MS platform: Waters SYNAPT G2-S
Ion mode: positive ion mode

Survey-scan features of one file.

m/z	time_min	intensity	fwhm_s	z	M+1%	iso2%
728.4617	9.73	1.8e4	21	-	-	-
682.4254	9.73	1.7e4	43	-	-	-
679.4261	9.73	1.5e4	39	-	-	-
674.4142	9.73	1.5e4	48	-	-	-
774.4770	9.73	1.5e4	43	2	79	-
771.0764	9.73	1.3e4	21	-	-	-
770.0840	9.73	1.1e4	25	-	-	-
718.9521	9.73	1.1e4	25	-	-	-
715.8407	9.73	1.1e4	25	-	-	-
741.6555	9.73	1.1e4	48	-	-	-
744.6553	9.73	1.1e4	42	-	-	-
792.5107	9.73	1.0e4	39	-	-	-
770.8765	9.73	1.0e4	42	-	-	-
734.1206	9.73	9.5e3	52	-	-	-
743.8661	9.73	9.4e3	65	-	-	-
731.8631	9.73	9.3e3	51	-	-	-
722.4711	9.73	9.1e3	30	-	-	-
825.0244	9.73	9.1e3	55	-	-	-
781.8909	9.73	8.6e3	30	-	-	-
731.2752	9.73	7.7e3	51	-	-	-
773.0844	9.73	7.5e3	25	-	-	-
720.9494	9.73	7.0e3	64	2	130	-
803.4973	9.80	2.0e4	26	-	-	-
719.4497	9.80	1.9e4	57	-	-	-
829.5180	9.80	1.8e4	44	-	-	-
715.4465	9.80	1.8e4	48	-	-	-
735.4590	9.80	1.6e4	78	-	-	-
714.4522	9.80	1.4e4	42	-	-	-
736.4498	9.80	1.4e4	69	-	-	-
815.5208	9.80	1.3e4	64	-	-	-
756.6647	9.80	1.3e4	35	-	-	-
830.5329	9.80	1.2e4	64	-	-	-
676.4254	9.80	1.1e4	46	-	-	-
781.9905	9.80	1.1e4	39	-	-	-
771.4946	9.80	1.1e4	30	-	-	-
782.8851	9.80	1.1e4	30	-	-	-
715.2442	9.80	1.1e4	47	-	-	-
774.0763	9.80	1.1e4	42	-	-	-
697.9328	9.80	1.1e4	38	-	-	-
753.2658	9.80	9.5e3	42	-	-	-
